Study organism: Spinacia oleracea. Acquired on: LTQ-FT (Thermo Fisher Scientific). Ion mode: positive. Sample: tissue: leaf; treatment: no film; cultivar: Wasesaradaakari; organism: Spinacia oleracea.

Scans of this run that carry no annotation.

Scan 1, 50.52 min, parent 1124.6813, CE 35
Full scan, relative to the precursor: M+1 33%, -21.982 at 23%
15-100%	1065.726 / 1066.606 / 1106.598
0-15%	864.454 / 994.588 / 995.578 / 1038.592 / 1067.594 / 1096.559 / 1105.581

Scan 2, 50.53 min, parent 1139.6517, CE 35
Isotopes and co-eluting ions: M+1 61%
15-100%	1081.526 / 1121.525
0-15%	1010.480 / 1053.524 / 1082.451 / 1122.605

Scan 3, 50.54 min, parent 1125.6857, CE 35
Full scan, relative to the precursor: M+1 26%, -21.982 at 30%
15-100%	1065.935 / 1066.640 / 1067.576 / 1106.617 / 1107.592
0-15%	864.489 / 995.526 / 996.612 / 1038.632 / 1039.616 / 1068.504 / 1097.493

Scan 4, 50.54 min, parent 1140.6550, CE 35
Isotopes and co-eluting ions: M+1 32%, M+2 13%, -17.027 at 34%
15-100%	1081.540 / 1082.502 / 1121.652 / 1122.553
0-15%	1010.746 / 1011.606 / 1054.593 / 1083.605 / 1112.643

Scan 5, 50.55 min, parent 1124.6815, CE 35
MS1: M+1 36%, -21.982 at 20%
15-100%	1065.547 / 1066.560 / 1106.614
0-15%	864.555 / 994.554 / 995.591 / 1038.707 / 1067.582 / 1096.625 / 1105.647

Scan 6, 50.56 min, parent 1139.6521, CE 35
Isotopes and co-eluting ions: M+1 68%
15-100%	1081.492 / 1121.532
0-15%	1010.436 / 1053.500 / 1082.611 / 1122.586

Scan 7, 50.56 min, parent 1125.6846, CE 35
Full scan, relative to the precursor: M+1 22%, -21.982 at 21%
15-100%	1066.518 / 1067.548 / 1107.592
0-15%	995.565 / 996.498 / 1038.492 / 1039.602 / 1068.647 / 1097.610 / 1106.652

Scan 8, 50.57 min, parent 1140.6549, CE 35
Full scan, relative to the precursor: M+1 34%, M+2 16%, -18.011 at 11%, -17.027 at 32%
15-100%	1081.685 / 1082.546 / 1121.522 / 1122.552
0-15%	1010.502 / 1011.516 / 1054.714 / 1083.594

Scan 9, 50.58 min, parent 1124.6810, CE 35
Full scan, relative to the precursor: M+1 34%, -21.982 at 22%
15-100%	1065.750 / 1066.589 / 1106.559
0-15%	864.403 / 994.536 / 995.529 / 1038.583 / 1067.636 / 1096.613 / 1105.572

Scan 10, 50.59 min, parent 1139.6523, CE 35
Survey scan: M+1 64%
15-100%	1081.501 / 1121.521
0-15%	1010.425 / 1053.502 / 1082.480 / 1122.627

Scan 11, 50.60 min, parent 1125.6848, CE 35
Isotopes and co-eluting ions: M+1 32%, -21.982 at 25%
15-100%	1066.009 / 1066.704 / 1067.593 / 1106.595 / 1107.584
0-15%	864.499 / 865.486 / 995.565 / 996.519 / 1038.728 / 1039.610 / 1068.621 / 1096.579 / 1097.579

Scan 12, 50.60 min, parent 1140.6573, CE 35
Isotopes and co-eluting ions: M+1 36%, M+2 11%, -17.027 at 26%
15-100%	1081.487 / 1082.477 / 1121.522 / 1122.560
0-15%	1010.479 / 1011.440 / 1054.542 / 1083.588 / 1112.598

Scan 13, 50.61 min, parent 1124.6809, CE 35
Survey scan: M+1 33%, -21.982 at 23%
15-100%	1065.558 / 1066.572 / 1106.641
0-15%	864.442 / 994.644 / 995.599 / 1038.595 / 1067.546 / 1096.647 / 1105.756

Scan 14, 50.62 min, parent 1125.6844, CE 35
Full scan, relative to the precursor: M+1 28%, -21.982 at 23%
15-100%	1066.756 / 1067.613 / 1107.567
0-15%	865.521 / 995.523 / 996.536 / 1039.627 / 1065.840 / 1068.549 / 1097.610 / 1106.538

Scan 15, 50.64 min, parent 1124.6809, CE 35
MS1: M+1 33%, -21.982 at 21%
15-100%	1065.544 / 1066.549 / 1105.597 / 1106.580
0-15%	863.471 / 994.530 / 995.561 / 1037.563 / 1038.617 / 1067.612 / 1095.590

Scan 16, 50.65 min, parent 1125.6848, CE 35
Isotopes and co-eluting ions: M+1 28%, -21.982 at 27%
15-100%	1066.554 / 1067.566 / 1106.554 / 1107.584
0-15%	864.484 / 995.511 / 996.580 / 1038.636 / 1039.635 / 1096.585

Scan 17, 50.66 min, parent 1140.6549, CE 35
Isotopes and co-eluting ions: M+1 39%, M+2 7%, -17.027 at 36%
15-100%	1081.573 / 1082.503 / 1121.575 / 1122.541
0-15%	1010.514 / 1011.542 / 1053.470 / 1054.472 / 1083.525 / 1112.593

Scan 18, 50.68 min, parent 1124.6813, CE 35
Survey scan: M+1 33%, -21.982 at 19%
15-100%	1065.496 / 1066.562 / 1106.563
0-15%	864.477 / 994.503 / 995.533 / 1038.571 / 1067.537 / 1096.634 / 1105.518

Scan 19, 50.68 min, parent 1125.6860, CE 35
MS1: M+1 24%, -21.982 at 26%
15-100%	1066.549 / 1067.560 / 1106.539 / 1107.556
0-15%	864.452 / 995.336 / 996.522 / 1038.583 / 1039.565 / 1065.728 / 1068.624 / 1097.520

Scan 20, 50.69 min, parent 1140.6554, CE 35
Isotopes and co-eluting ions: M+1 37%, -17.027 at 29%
15-100%	1081.570 / 1082.498 / 1122.521
0-15%	1011.494 / 1054.542 / 1083.506 / 1121.487 / 1123.546

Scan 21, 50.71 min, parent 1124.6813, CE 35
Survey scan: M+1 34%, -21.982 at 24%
15-100%	1065.530 / 1066.529 / 1105.556 / 1106.569
0-15%	863.315 / 994.466 / 995.520 / 1037.503 / 1038.593 / 1067.552 / 1096.639

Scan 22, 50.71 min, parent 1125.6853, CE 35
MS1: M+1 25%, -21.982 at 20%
15-100%	1066.510 / 1067.524 / 1107.601
0-15%	865.509 / 995.563 / 996.528 / 1038.607 / 1039.551 / 1068.561 / 1097.584 / 1106.582

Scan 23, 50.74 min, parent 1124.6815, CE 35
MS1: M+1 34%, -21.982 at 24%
15-100%	1065.588 / 1066.583 / 1105.575 / 1106.601
0-15%	863.476 / 864.485 / 994.573 / 995.560 / 1037.605 / 1038.538 / 1067.534 / 1096.719

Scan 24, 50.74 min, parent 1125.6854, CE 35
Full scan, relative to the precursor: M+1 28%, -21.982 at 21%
15-100%	1066.062 / 1066.665 / 1067.557 / 1106.603 / 1107.592
0-15%	864.416 / 865.414 / 995.580 / 996.541 / 1038.557 / 1039.637 / 1068.618 / 1096.576 / 1097.594

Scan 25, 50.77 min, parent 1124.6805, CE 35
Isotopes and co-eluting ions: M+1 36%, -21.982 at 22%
15-100%	1065.546 / 1066.541 / 1105.581 / 1106.585
0-15%	863.426 / 864.541 / 994.495 / 995.546 / 1037.658 / 1038.536 / 1067.591

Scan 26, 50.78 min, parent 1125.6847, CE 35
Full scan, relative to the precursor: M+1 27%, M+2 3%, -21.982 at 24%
15-100%	1066.809 / 1067.614 / 1107.603
0-15%	995.662 / 996.575 / 1039.620 / 1066.060 / 1068.555 / 1097.648 / 1106.583

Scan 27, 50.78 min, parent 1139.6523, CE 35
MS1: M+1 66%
15-100%	1081.509 / 1121.552
0-15%	1010.499 / 1053.494 / 1082.501 / 1122.615

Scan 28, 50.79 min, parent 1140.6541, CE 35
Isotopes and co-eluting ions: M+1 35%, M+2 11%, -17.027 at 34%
15-100%	1081.509 / 1082.501 / 1121.575 / 1122.490
0-15%	1010.478 / 1011.514 / 1053.513 / 1054.469 / 1083.584 / 1112.468

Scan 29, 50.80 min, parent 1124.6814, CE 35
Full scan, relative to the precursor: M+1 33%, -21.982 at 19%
15-100%	1065.522 / 1066.539 / 1105.579 / 1106.589
0-15%	863.371 / 864.417 / 994.487 / 995.552 / 1037.531 / 1038.537 / 1067.645

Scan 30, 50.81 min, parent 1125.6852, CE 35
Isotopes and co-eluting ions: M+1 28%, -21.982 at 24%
15-100%	1066.518 / 1067.559 / 1106.574 / 1107.536
0-15%	864.457 / 995.464 / 996.572 / 1038.685 / 1039.621
